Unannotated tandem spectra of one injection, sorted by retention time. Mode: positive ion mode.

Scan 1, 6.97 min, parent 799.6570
mz <- c(799.6539, 184.0723, 185.0763, 186.0753, 781.6482, 610.5737, 785.5807, 797.1087, 124.9981, 784.6053)
rel <- c(100.0, 24.5, 4.7, 2.4, 1.1, 1.0, 0.9, 0.7, 0.6, 0.6)

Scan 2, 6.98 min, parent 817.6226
mz <- c(759.6329, 758.5121, 184.0725, 634.5276, 757.5101, 800.6187, 186.0773, 812.6045, 185.0750, 612.5474)
rel <- c(100.0, 85.0, 26.6, 17.1, 5.8, 5.5, 3.8, 2.9, 2.7, 2.7)

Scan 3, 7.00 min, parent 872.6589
mz <- c(872.6558, 814.6245, 184.0729, 813.6235, 185.0754)
rel <- c(100.0, 63.7, 15.1, 7.1, 1.0)

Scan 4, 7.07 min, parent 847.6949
mz <- c(789.6209, 184.0723, 788.6194, 760.6435, 185.0764)
rel <- c(100.0, 19.2, 7.4, 2.1, 2.0)

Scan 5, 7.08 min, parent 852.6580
mz <- c(574.5167, 794.6061, 852.6561, 184.0732, 301.1394, 796.6331)
rel <- c(100.0, 77.8, 77.5, 10.8, 5.1, 1.1)

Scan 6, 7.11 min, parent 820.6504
mz <- c(762.6001, 184.0729, 761.5370, 679.5627, 637.5495, 760.5323)
rel <- c(100.0, 90.3, 29.3, 6.9, 5.9, 3.5)

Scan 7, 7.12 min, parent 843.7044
mz <- c(785.6492, 184.0728, 785.5534, 784.5363, 786.6110, 786.6566, 661.5623, 787.6092, 784.5095, 770.4146)
rel <- c(100.0, 19.4, 11.5, 3.6, 3.5, 3.3, 3.2, 2.4, 1.7, 1.6)

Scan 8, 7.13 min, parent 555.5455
mz <- c(537.5314, 265.2731, 266.2739, 555.5433, 264.2661, 535.5267, 519.5384, 267.2796, 284.2847, 517.5295)
rel <- c(100.0, 30.9, 23.1, 20.5, 9.8, 6.2, 5.9, 5.5, 3.9, 3.5)

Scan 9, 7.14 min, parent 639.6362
mz <- c(622.3172, 639.6355, 88.1128, 566.2517, 623.3144, 510.1931, 534.5100, 552.5284, 622.4025, 534.5490)
rel <- c(100.0, 82.3, 34.8, 27.8, 20.8, 17.2, 15.8, 11.9, 10.4, 6.9)

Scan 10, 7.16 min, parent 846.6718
mz <- c(788.6158, 184.0733)
rel <- c(100.0, 12.5)

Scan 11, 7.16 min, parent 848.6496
mz <- c(848.6558, 790.6240, 184.0728, 789.6190, 185.0758, 788.6150)
rel <- c(100.0, 84.7, 17.2, 11.6, 1.9, 1.2)

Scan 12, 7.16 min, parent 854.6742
mz <- c(796.6191, 854.6702, 184.0728, 794.6182, 753.5608, 797.6320)
rel <- c(100.0, 28.4, 10.1, 3.2, 2.6, 2.1)

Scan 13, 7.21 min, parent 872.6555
mz <- c(814.6328, 872.6661, 184.0731, 785.6515, 789.6235)
rel <- c(100.0, 41.4, 11.8, 3.7, 1.4)

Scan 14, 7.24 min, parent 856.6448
mz <- c(856.6439, 798.6315, 184.0730, 799.6375, 797.6260)
rel <- c(100.0, 36.9, 13.7, 0.5, 0.5)

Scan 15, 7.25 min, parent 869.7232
mz <- c(811.6683, 869.7166, 184.0728, 812.6730)
rel <- c(100.0, 21.5, 15.6, 3.1)

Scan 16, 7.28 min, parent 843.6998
mz <- c(785.6539, 184.0734, 788.6104, 681.6270, 463.3287, 785.5494, 784.5157, 784.5508, 786.5879, 786.6370)
rel <- c(100.0, 33.8, 6.6, 6.5, 5.9, 5.2, 4.9, 4.1, 4.0, 3.7)

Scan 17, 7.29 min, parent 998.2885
mz <- c(998.2867, 371.0996, 355.0702, 429.0900, 445.1192, 963.2607, 341.0169, 503.1082, 281.0518, 519.1439)
rel <- c(100.0, 16.7, 13.9, 11.8, 10.2, 9.4, 5.7, 5.5, 4.4, 2.3)

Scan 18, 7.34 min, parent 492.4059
mz <- c(102.1283, 492.4086, 475.2953, 363.1710, 419.2332, 457.1844, 475.3204, 251.0460, 307.1007, 101.1057)
rel <- c(100.0, 80.6, 34.7, 27.4, 23.8, 17.7, 8.4, 8.0, 7.8, 6.5)

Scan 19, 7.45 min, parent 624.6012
mz <- c(624.6046, 589.5182, 59.0635, 327.2556, 575.5460, 326.2795, 607.5514, 463.3683, 340.2897, 338.2826)
rel <- c(100.0, 27.0, 11.9, 8.2, 5.3, 3.0, 2.5, 2.3, 2.2, 2.2)

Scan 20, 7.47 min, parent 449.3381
mz <- c(449.3373, 59.0630, 419.3139, 419.8138, 410.3039, 410.8024, 262.2492, 162.9458, 171.1478)
rel <- c(100.0, 58.1, 14.6, 8.5, 3.0, 2.9, 2.3, 1.9, 0.9)

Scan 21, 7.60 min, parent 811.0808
mz <- c(752.5828, 751.5775, 627.5888, 787.6680, 184.0733, 628.5912, 750.5751, 626.5832, 776.5993, 652.6044)
rel <- c(100.0, 89.5, 51.9, 44.9, 39.4, 34.0, 23.5, 18.5, 14.5, 5.9)

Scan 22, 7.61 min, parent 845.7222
mz <- c(787.6703, 845.7209, 184.0732, 788.6715, 769.6591)
rel <- c(100.0, 21.4, 18.4, 1.0, 1.0)

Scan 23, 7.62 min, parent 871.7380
mz <- c(813.6859, 184.0733, 871.7382, 814.6873)
rel <- c(100.0, 16.2, 15.7, 2.4)

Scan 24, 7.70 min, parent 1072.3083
mz <- c(1072.3110, 371.1019, 355.0702, 1037.2710, 429.0885, 445.1204, 503.1089, 341.0177, 281.0514, 664.4572)
rel <- c(100.0, 14.0, 14.0, 10.1, 10.1, 9.7, 4.7, 4.6, 3.6, 2.0)

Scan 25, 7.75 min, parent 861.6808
mz <- c(861.6806, 802.6101, 803.6926, 678.6143, 184.0742, 802.6970, 835.6740, 836.6521, 844.6718, 835.6335)
rel <- c(100.0, 16.6, 12.8, 9.8, 2.0, 1.6, 0.8, 0.7, 0.6, 0.6)

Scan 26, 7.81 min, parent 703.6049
mz <- c(184.0728, 429.3737, 369.3499, 59.0626, 445.3695, 335.2282, 685.5623, 430.3772, 335.2120, 317.2096)
rel <- c(100.0, 67.5, 34.5, 29.9, 19.3, 10.5, 7.9, 6.9, 6.1, 5.9)

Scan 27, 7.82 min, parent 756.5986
mz <- c(756.5906, 337.2737, 420.3233, 615.5704, 460.2789, 335.3299, 322.3520, 738.5865, 460.3013, 698.5838)
rel <- c(100.0, 27.7, 18.0, 9.2, 1.8, 0.9, 0.9, 0.8, 0.8, 0.7)

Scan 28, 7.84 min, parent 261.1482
mz <- c(98.9764, 159.0331, 261.1483, 160.0335, 160.0057, 99.9805, 140.0003, 141.0047, 220.0576, 141.0353)
rel <- c(100.0, 26.1, 25.5, 24.5, 20.0, 19.7, 10.9, 9.4, 7.8, 3.1)

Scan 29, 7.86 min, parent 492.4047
mz <- c(102.1280, 492.4046, 363.1722, 419.2421, 475.3141, 307.1154, 475.2886, 411.1007, 410.4282, 251.0427)
rel <- c(100.0, 64.6, 34.4, 16.7, 16.0, 13.7, 13.7, 10.4, 8.8, 5.2)

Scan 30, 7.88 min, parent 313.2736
mz <- c(313.2737, 149.0235, 91.0549, 205.0838, 239.0703, 239.2318, 257.2479, 57.0731, 95.0862, 59.0628)
rel <- c(100.0, 79.3, 56.9, 16.8, 6.2, 4.2, 3.8, 3.7, 2.2, 1.6)

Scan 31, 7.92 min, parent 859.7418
mz <- c(801.6803, 184.0723, 801.5806, 802.6735, 841.7052)
rel <- c(100.0, 20.0, 2.3, 1.4, 1.3)

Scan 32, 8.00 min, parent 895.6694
mz <- c(617.5117, 895.6789, 301.1408, 837.6866, 184.0730, 618.5134)
rel <- c(100.0, 45.8, 18.8, 3.2, 1.1, 1.1)

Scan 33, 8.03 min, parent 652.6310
mz <- c(652.6254, 355.2852, 379.2854, 617.5458, 547.4822, 435.3494, 575.5073, 407.3133, 519.4360, 263.2368)
rel <- c(100.0, 49.2, 29.0, 20.7, 13.6, 11.9, 11.0, 8.5, 7.4, 6.2)

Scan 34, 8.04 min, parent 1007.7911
mz <- c(1007.7883, 617.5113, 413.2662, 876.6916, 837.6876, 925.6831, 616.5672, 618.5176, 947.6916, 301.1399)
rel <- c(100.0, 85.6, 47.0, 4.8, 3.1, 3.1, 2.3, 1.7, 1.2, 1.0)

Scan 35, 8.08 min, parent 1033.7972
mz <- c(643.5233, 1033.8123, 413.2632, 837.6637, 838.7100, 644.5331, 642.5626, 838.6844, 184.0757)
rel <- c(100.0, 49.6, 33.8, 3.4, 2.8, 2.1, 1.8, 1.5, 1.2)

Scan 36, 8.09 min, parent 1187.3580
mz <- c(1187.3406, 877.1490, 846.1634, 846.6852, 838.6930, 837.7296, 915.6766, 916.6367, 59.0644, 837.6870)
rel <- c(100.0, 11.7, 9.4, 8.3, 8.1, 6.4, 6.2, 4.1, 3.9, 3.8)

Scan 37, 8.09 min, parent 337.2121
mz <- c(59.0627, 337.2124, 279.0935, 216.9513)
rel <- c(100.0, 53.9, 7.2, 2.0)

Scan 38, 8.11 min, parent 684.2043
mz <- c(684.2046, 429.0885, 341.0168, 355.0712, 221.0840, 281.0487, 207.0316, 266.9991, 475.0051, 295.1062)
rel <- c(100.0, 27.8, 20.6, 11.0, 4.7, 2.8, 2.1, 1.8, 1.5, 1.3)

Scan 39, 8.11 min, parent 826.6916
mz <- c(815.6992, 816.6981, 184.0736, 778.6014, 654.6208, 779.6136, 655.6172, 632.6392, 809.6473, 797.6812)
rel <- c(100.0, 33.0, 28.0, 26.7, 12.4, 6.8, 2.1, 1.4, 1.4, 1.3)

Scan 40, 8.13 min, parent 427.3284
mz <- c(427.3256, 162.9454, 418.3336, 264.2666, 185.1186, 222.0199, 308.2144, 418.3110, 418.8289, 418.8063)
rel <- c(100.0, 22.8, 20.2, 18.0, 8.3, 8.0, 7.5, 6.1, 5.2, 3.9)

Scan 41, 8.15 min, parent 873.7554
mz <- c(815.7005, 873.7523, 184.0727, 815.5848)
rel <- c(100.0, 26.7, 14.8, 1.3)

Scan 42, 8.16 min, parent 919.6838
mz <- c(919.6880, 837.6774, 778.6128, 654.6140, 184.0734, 838.6968, 900.6724, 654.6556, 818.7250, 734.5465)
rel <- c(100.0, 51.5, 10.3, 3.3, 1.5, 1.0, 0.9, 0.8, 0.7, 0.6)

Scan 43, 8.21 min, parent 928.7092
mz <- c(893.7244, 613.4830, 769.6027, 599.5015, 875.7181, 869.6385, 575.5095, 779.6104, 611.4669, 615.4937)
rel <- c(100.0, 68.7, 45.2, 33.3, 32.1, 25.1, 11.7, 9.8, 9.7, 7.1)

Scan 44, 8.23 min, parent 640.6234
mz <- c(640.6204, 605.5410, 622.6168, 341.2953, 339.2888, 282.2793, 604.5984, 340.2962, 300.2915, 342.3079)
rel <- c(100.0, 37.3, 27.3, 6.4, 4.8, 3.8, 3.8, 3.5, 3.2, 2.5)

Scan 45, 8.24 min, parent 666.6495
mz <- c(666.6447, 631.5625, 648.6296, 369.3394, 59.0628, 337.2749, 551.5066, 649.5988, 590.5945, 264.2693)
rel <- c(100.0, 40.2, 15.8, 9.5, 6.0, 4.5, 2.7, 1.7, 1.7, 1.6)

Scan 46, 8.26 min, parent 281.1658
mz <- c(151.0284, 150.0259, 149.0235, 281.1628, 207.0900, 206.0861, 121.0286, 123.0334, 205.0854, 122.0295)
rel <- c(100.0, 70.8, 46.0, 25.7, 15.2, 7.5, 4.0, 3.3, 2.9, 2.4)

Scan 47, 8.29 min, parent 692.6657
mz <- c(692.6663, 414.2683, 413.2655, 301.1420, 59.0624, 302.1425, 616.6065, 577.5165, 675.3665, 656.5937)
rel <- c(100.0, 29.4, 18.5, 9.2, 8.9, 4.4, 2.4, 1.6, 1.3, 1.2)

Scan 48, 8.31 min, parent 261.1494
mz <- c(98.9762, 141.0067, 159.0387, 220.1031, 139.9994, 160.0029, 99.9761, 158.9977, 160.0341, 201.0677)
rel <- c(100.0, 43.7, 43.1, 41.5, 34.9, 27.5, 20.0, 19.6, 17.7, 15.4)

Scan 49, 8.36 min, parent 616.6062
mz <- c(581.5399, 342.3070, 314.2784, 343.3107, 262.2515, 313.2771, 315.2787, 341.3010, 599.5541, 580.5440)
rel <- c(100.0, 14.0, 12.9, 10.6, 10.0, 7.3, 7.2, 4.7, 4.5, 2.6)

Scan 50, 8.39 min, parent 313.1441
mz <- c(149.0231, 91.0545, 313.1400, 205.0870, 121.0264, 239.0674, 281.2480, 296.1929, 263.2428, 65.0410)
rel <- c(100.0, 83.3, 52.6, 34.5, 5.2, 4.2, 3.6, 3.0, 3.0, 2.6)

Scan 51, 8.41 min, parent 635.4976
mz <- c(617.6085, 635.4958, 264.2657, 618.4413, 265.2676, 599.5926, 263.2530, 262.2524, 617.5509, 133.0871)
rel <- c(100.0, 86.4, 13.6, 11.8, 10.6, 10.6, 9.7, 9.2, 5.2, 4.4)

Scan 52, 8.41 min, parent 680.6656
mz <- c(680.6650, 663.4531, 59.0628, 607.3872, 381.2982, 383.3151, 519.4401, 463.3796, 495.2672, 551.3284)
rel <- c(100.0, 40.0, 14.1, 12.7, 12.6, 12.0, 7.8, 7.8, 7.5, 7.3)

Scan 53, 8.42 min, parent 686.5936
mz <- c(391.2857, 279.1575, 651.5624, 149.0230, 205.0866, 167.0327, 313.2795, 261.1497, 385.3385, 392.2842)
rel <- c(100.0, 34.3, 33.9, 30.2, 8.1, 6.2, 3.4, 3.4, 3.0, 2.8)

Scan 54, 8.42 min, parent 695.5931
mz <- c(580.5374, 695.6031, 604.6058, 622.6219, 264.2671, 59.0631, 678.5079, 586.5706, 74.0961, 635.4877)
rel <- c(100.0, 13.7, 10.3, 6.7, 3.2, 3.0, 2.9, 2.6, 1.9, 1.8)

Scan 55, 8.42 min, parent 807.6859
mz <- c(807.6740, 747.5983, 184.0744, 772.6564, 431.3398, 748.5068, 748.6122, 790.5001, 525.3580, 747.5264)
rel <- c(100.0, 17.4, 8.5, 8.1, 7.0, 4.8, 4.8, 4.4, 3.8, 3.7)

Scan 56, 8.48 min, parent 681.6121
mz <- c(664.4556, 576.5079, 408.3158, 384.3186, 383.3181, 608.3932, 407.3163, 59.0625, 496.2664, 552.3413)
rel <- c(100.0, 47.6, 32.5, 28.5, 26.2, 24.8, 22.1, 16.1, 11.2, 11.2)

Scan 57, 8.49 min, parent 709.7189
mz <- c(709.7160, 88.1131, 604.5986, 622.6080, 236.2350, 264.2668, 59.0626, 622.6339, 692.7002, 586.5818)
rel <- c(100.0, 19.2, 13.6, 4.0, 2.6, 1.7, 1.4, 1.3, 1.3, 0.8)

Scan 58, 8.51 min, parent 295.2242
mz <- c(149.0222, 277.2184, 205.0869, 295.2213, 279.1587, 151.1118, 211.1087, 221.1167, 163.1163, 162.0995)
rel <- c(100.0, 26.8, 23.1, 23.1, 19.7, 6.9, 4.2, 3.8, 3.7, 3.2)

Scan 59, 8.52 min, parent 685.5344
mz <- c(685.5397, 429.2964, 650.5868, 279.1572, 342.0070, 430.0959, 667.6572, 405.2983, 597.4935, 407.3073)
rel <- c(100.0, 2.0, 1.1, 1.0, 0.9, 0.8, 0.8, 0.8, 0.7, 0.7)

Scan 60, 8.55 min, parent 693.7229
mz <- c(693.7222, 88.1122, 579.5352, 414.2674, 415.2791, 630.6177, 658.5819, 606.6120, 302.1473, 301.1422)
rel <- c(100.0, 28.9, 27.5, 17.9, 17.8, 13.3, 13.1, 11.5, 8.7, 6.0)

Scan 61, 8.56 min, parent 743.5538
mz <- c(743.5539, 577.4231, 537.3932, 599.4429, 559.4133, 613.4590, 551.4068, 591.4421, 573.4239, 658.6140)
rel <- c(100.0, 13.4, 11.0, 9.9, 8.9, 6.8, 5.5, 5.0, 3.8, 1.7)

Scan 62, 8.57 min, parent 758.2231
mz <- c(758.2220, 281.0508, 503.1069, 429.0900, 341.0170, 355.0680, 415.0364, 221.0837, 184.0724, 147.0652)
rel <- c(100.0, 17.5, 14.2, 9.6, 8.5, 5.9, 5.7, 3.5, 2.3, 1.8)

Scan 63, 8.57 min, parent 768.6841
mz <- c(768.6894, 282.2790, 389.3051, 88.1124, 627.5306, 579.5326, 184.0728, 363.2899, 308.2945, 361.2836)
rel <- c(100.0, 35.9, 27.6, 11.4, 10.6, 7.7, 6.2, 4.4, 4.1, 3.8)

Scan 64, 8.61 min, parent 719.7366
mz <- c(618.6147, 575.4538, 88.1140, 283.2818, 339.2887, 659.6035, 632.6315, 589.4482, 221.1119, 282.2781)
rel <- c(100.0, 96.8, 77.6, 76.8, 67.5, 66.3, 64.0, 54.4, 52.5, 47.9)

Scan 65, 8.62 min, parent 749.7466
mz <- c(749.7357, 88.1119, 662.6465, 648.6224, 369.3544, 381.2048, 691.6461, 370.3528, 690.6122, 59.0640)
rel <- c(100.0, 31.8, 19.7, 18.8, 14.2, 12.7, 10.4, 9.8, 8.9, 7.7)

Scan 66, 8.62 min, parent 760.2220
mz <- c(760.2238, 184.0733, 281.0507, 505.1055, 283.0503, 503.1189, 417.0399, 282.0535, 659.6158, 341.0159)
rel <- c(100.0, 12.5, 6.2, 5.1, 4.0, 3.1, 2.9, 2.9, 2.6, 2.3)

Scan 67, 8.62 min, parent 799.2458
mz <- c(799.2507, 392.2897, 391.2836, 59.0629, 184.0739, 781.6494, 543.4415, 149.0227, 521.4839, 409.3176)
rel <- c(100.0, 24.3, 20.3, 8.1, 7.4, 6.6, 6.5, 6.1, 5.6, 5.6)

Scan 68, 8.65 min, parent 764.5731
mz <- c(764.5662, 579.5317, 102.1276, 59.0625, 327.2798, 448.3477, 658.6184, 747.7009, 729.7036, 369.3466)
rel <- c(100.0, 74.8, 6.4, 3.0, 1.9, 1.7, 1.3, 1.1, 1.1, 1.1)

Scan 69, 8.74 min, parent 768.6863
mz <- c(768.6855, 88.1127, 310.3079, 361.2715, 627.5277, 495.4075, 467.3728, 579.5375, 579.5239, 766.2059)
rel <- c(100.0, 11.9, 2.9, 2.8, 2.2, 2.0, 1.9, 1.6, 1.4, 1.4)

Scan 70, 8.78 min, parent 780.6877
mz <- c(745.6227, 102.1275, 721.4805, 727.6105, 475.3271, 763.6415, 577.5192, 474.3314, 223.0428, 727.6893)
rel <- c(100.0, 31.1, 24.4, 14.3, 12.2, 10.3, 10.3, 9.5, 9.4, 8.2)

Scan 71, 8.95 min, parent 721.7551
mz <- c(721.7540, 88.1125, 397.2727, 634.6531, 59.0624, 370.3522, 369.3475, 686.6080, 451.2105, 580.5419)
rel <- c(100.0, 25.1, 13.1, 11.5, 8.3, 4.8, 3.7, 2.5, 1.8, 1.7)

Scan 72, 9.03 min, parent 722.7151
mz <- c(722.7075, 425.3639, 59.0631, 369.3519, 463.3788, 561.4921, 477.3914, 547.4694, 423.3525, 646.6570)
rel <- c(100.0, 18.7, 13.6, 10.5, 7.4, 7.0, 6.2, 5.3, 4.8, 4.5)

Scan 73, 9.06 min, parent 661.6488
mz <- c(626.6136, 661.6465, 346.3377, 301.1360, 293.2072, 360.3537, 644.6321, 629.6100, 383.1473, 360.3725)
rel <- c(100.0, 40.8, 11.9, 9.5, 6.9, 5.2, 5.0, 4.1, 3.9, 1.6)

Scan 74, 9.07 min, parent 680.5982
mz <- c(369.3513, 663.4520, 645.5602, 607.3925, 551.3282, 495.2688, 367.3364, 243.2124, 147.1156, 277.2178)
rel <- c(100.0, 71.6, 36.4, 20.7, 17.2, 13.3, 12.2, 2.8, 2.7, 2.4)

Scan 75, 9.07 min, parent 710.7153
mz <- c(493.4253, 521.4561, 439.3782, 411.3484, 465.3936, 467.4085, 437.3617, 693.6145, 183.1728, 88.1117)
rel <- c(100.0, 50.8, 38.2, 32.7, 23.7, 14.5, 3.5, 2.8, 2.2, 1.6)

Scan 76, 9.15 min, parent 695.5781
mz <- c(695.5846, 580.5353, 369.3503, 327.2456, 309.2364, 161.1322, 175.1469, 147.1154, 693.3727, 203.1801)
rel <- c(100.0, 31.1, 24.5, 7.1, 4.1, 1.2, 1.0, 0.7, 0.7, 0.7)

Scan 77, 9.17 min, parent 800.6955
mz <- c(740.6343, 680.6058, 715.5854, 741.6152, 392.2780, 782.7342, 393.2827, 391.2908, 369.3570, 740.5947)
rel <- c(100.0, 68.8, 68.6, 57.5, 54.8, 42.2, 38.9, 37.9, 36.2, 32.8)

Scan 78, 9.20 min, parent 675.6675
mz <- c(640.6282, 360.3514, 642.6680, 675.6660, 658.6403, 642.2899, 638.5889, 642.0903, 281.2839, 641.6876)
rel <- c(100.0, 33.4, 14.9, 9.1, 7.1, 6.3, 3.0, 2.6, 2.1, 2.1)

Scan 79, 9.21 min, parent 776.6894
mz <- c(776.6851, 88.1123, 640.6287, 577.5183, 675.6696, 759.6180, 759.7383, 741.7258, 716.5703, 549.4866)
rel <- c(100.0, 14.7, 11.0, 6.3, 2.3, 1.9, 1.6, 1.3, 1.2, 1.1)

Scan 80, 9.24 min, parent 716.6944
mz <- c(716.6930, 59.0625, 609.2550, 699.6021, 437.3518, 369.3519, 438.3678, 370.3548, 681.4824)
rel <- c(100.0, 17.1, 1.5, 0.8, 0.7, 0.7, 0.7, 0.6, 0.5)

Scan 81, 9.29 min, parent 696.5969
mz <- c(369.3523, 696.5977, 661.6146, 311.2226, 581.5447, 679.5698, 293.2133, 397.3680, 339.2889, 161.1319)
rel <- c(100.0, 92.3, 32.3, 11.2, 7.5, 7.0, 6.6, 6.4, 5.2, 2.5)

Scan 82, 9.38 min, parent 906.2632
mz <- c(906.2620, 429.0877, 355.0695, 341.0169, 281.0504, 221.0832, 871.7690, 604.5355, 503.1100, 603.5341)
rel <- c(100.0, 19.4, 12.4, 4.6, 4.1, 3.3, 2.2, 1.8, 1.6, 1.3)

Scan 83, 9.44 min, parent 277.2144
mz <- c(277.2141, 158.0110, 98.9740, 217.0410, 157.0182, 235.1866, 149.1282, 216.9881, 81.0720, 135.1155)
rel <- c(100.0, 21.0, 16.9, 12.6, 12.4, 12.3, 12.1, 7.7, 6.9, 6.8)

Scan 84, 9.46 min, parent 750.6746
mz <- c(750.6708, 549.4894, 88.1125, 477.3969, 451.3781, 453.3932, 479.4091, 493.4282, 521.4626, 505.4278)
rel <- c(100.0, 17.9, 13.7, 6.9, 4.0, 4.0, 3.3, 3.0, 2.4, 2.0)

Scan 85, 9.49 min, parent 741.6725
mz <- c(741.6707, 524.4648, 441.3853, 523.4628, 467.4000, 440.3812, 468.4054, 442.3895, 552.4958, 522.4609)
rel <- c(100.0, 13.8, 13.0, 12.2, 9.6, 7.5, 6.9, 6.6, 5.4, 4.8)

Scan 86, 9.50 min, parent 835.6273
mz <- c(576.5049, 835.6178, 604.5377, 575.5056, 88.1119, 603.5344, 548.4792, 818.7068, 769.6309, 715.4670)
rel <- c(100.0, 73.6, 48.6, 38.7, 26.9, 18.7, 10.8, 6.9, 6.1, 5.0)

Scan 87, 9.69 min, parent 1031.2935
mz <- c(1031.2964, 936.5574, 949.7678, 897.6609, 69.0465, 978.6589, 936.5964, 901.7370, 996.6729, 901.7108)
rel <- c(100.0, 20.4, 5.5, 5.1, 4.9, 4.6, 4.0, 3.5, 3.4, 3.3)

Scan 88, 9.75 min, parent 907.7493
mz <- c(907.7580, 847.6488, 822.6818, 59.0630, 623.5043, 849.6617, 848.6823, 847.7072, 889.8243, 605.5682)
rel <- c(100.0, 11.2, 3.1, 2.1, 1.9, 1.5, 1.2, 1.0, 0.9, 0.8)

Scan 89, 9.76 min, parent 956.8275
mz <- c(956.8169, 874.7005, 898.6946, 88.1124, 871.6616, 875.7159, 871.7010, 921.7923, 873.7059, 605.5418)
rel <- c(100.0, 22.9, 3.9, 2.9, 2.7, 1.9, 1.5, 1.4, 1.3, 1.2)

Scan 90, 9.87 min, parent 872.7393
mz <- c(855.7307, 575.4903, 577.5031, 574.4873, 599.5010, 598.4921, 550.4811, 576.5010, 603.5302, 602.5223)
rel <- c(100.0, 36.6, 25.4, 24.4, 22.9, 21.7, 19.4, 17.2, 16.6, 16.2)

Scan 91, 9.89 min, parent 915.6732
mz <- c(88.1125, 602.5238, 601.5223, 849.7014, 600.5087, 898.7556, 578.5252, 89.1160, 900.7250, 897.8429)
rel <- c(100.0, 46.3, 22.9, 18.9, 17.3, 16.5, 13.4, 10.7, 8.9, 6.7)

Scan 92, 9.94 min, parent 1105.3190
mz <- c(1105.3120, 69.0451, 849.7018, 850.6898, 850.7093, 1061.6722, 184.0707, 1045.7142, 875.7003, 873.6945)
rel <- c(100.0, 4.6, 3.8, 2.7, 2.2, 2.0, 1.9, 1.6, 1.6, 1.6)

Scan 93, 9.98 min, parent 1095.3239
mz <- c(1095.3281, 875.7039, 59.0616, 925.7097, 849.6877, 925.7543, 876.6996, 1030.7941, 1000.8040, 877.7338)
rel <- c(100.0, 8.0, 4.7, 3.3, 3.3, 3.2, 2.7, 2.2, 2.2, 1.7)

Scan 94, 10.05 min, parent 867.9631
mz <- c(523.4752, 88.1126, 579.5283, 563.7947, 851.7046, 601.5297, 595.4706, 549.4952, 571.4825, 608.5709)
rel <- c(100.0, 95.3, 88.1, 62.7, 61.7, 52.9, 49.4, 48.8, 43.7, 39.3)

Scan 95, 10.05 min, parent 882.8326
mz <- c(561.4882, 563.5029, 865.7241, 864.8170, 537.4886, 800.6835, 623.5015, 609.4894, 625.5177, 585.4861)
rel <- c(100.0, 78.5, 55.3, 44.4, 32.9, 32.1, 31.2, 22.4, 19.7, 17.1)

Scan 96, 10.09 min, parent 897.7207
mz <- c(880.7462, 600.5051, 602.5209, 598.4902, 599.5026, 576.5062, 601.5192, 597.4873, 575.5028, 624.5071)
rel <- c(100.0, 80.1, 68.0, 61.4, 51.2, 49.5, 38.3, 33.6, 30.4, 22.4)

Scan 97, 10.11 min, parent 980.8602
mz <- c(980.8564, 102.1277, 429.0968, 355.0661, 504.1052, 851.7095, 88.1140, 849.8261, 281.0475, 630.6345)
rel <- c(100.0, 16.9, 1.3, 1.3, 1.1, 1.0, 0.7, 0.7, 0.6, 0.6)

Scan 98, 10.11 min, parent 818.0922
mz <- c(551.5021, 521.4577, 519.4416, 579.5344, 545.4487, 547.4721, 577.5121, 573.4832, 783.6805, 549.4921)
rel <- c(100.0, 89.0, 85.4, 79.9, 76.3, 65.7, 51.9, 45.9, 42.1, 35.8)

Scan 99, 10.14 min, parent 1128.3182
mz <- c(1128.3177, 429.0894, 355.0704, 281.0505, 503.1058, 221.0848, 341.0190, 1111.2933, 295.1038, 1111.2546)
rel <- c(100.0, 10.5, 10.2, 3.9, 3.8, 3.0, 2.7, 2.3, 1.9, 1.2)

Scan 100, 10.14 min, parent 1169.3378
mz <- c(1169.3479, 891.2502, 890.2266, 1074.5295, 59.0620, 577.5298, 1152.0994)
rel <- c(100.0, 6.0, 5.2, 3.3, 2.6, 1.2, 0.9)

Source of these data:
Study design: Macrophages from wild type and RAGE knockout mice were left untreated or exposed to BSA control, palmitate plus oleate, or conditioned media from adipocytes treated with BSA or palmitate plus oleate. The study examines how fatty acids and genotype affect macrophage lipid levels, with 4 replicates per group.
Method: QTOF positive mode
Run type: pooled QC
Study: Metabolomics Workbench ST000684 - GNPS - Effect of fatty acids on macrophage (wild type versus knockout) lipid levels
